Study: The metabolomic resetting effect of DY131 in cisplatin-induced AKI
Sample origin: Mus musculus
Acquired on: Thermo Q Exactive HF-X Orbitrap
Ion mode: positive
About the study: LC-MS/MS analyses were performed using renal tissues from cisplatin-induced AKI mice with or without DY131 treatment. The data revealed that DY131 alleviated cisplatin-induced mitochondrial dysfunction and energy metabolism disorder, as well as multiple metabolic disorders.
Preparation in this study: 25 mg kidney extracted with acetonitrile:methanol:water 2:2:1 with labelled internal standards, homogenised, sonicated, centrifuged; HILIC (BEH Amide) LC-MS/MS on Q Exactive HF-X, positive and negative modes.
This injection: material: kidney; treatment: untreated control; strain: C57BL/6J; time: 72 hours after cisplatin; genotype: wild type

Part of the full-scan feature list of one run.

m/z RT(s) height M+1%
139.1 429 6.9e4 -
127.1 429 4.7e4 -
310.2 429 4.3e4 -
326.1 430 2.3e5 -
172.1 430 1.1e5 -
342.1 430 9.7e4 -
185.1 430 8.4e4 -
457.1 430 7.4e4 -
210.1 430 6.9e4 -
218.1 430 6.9e4 -
359.1 430 4.1e4 -
116.1 431 3.4e5 -
98.1 431 2.5e5 -
320.2 431 1.8e5 -
299.1 431 1.5e5 -
209.2 431 3.9e4 -
93.0 431 3.5e4 -
380.1 431 2.1e4 -
206.1 432 2.5e5 10
492.0 432 1.5e5 -
189.1 432 1.2e5 -
284.2 432 9.8e4 -
263.1 432 9.3e4 -
108.1 432 5.9e4 -
146.1 432 5.8e4 -
323.1 432 5.6e4 -
510.0 432 4.9e4 -
236.1 432 4.2e4 -
214.1 432 4.1e4 -
354.2 432 3.9e4 -
341.2 432 3.0e4 -
290.2 433 3.2e5 -
266.1 433 7.3e4 -
232.1 433 5.0e4 -
220.1 433 3.3e4 -
340.2 433 2.1e4 -
246.2 434 2.3e5 -
370.2 434 2.4e4 -
312.2 434 1.6e4 -
318.2 435 8.1e4 -
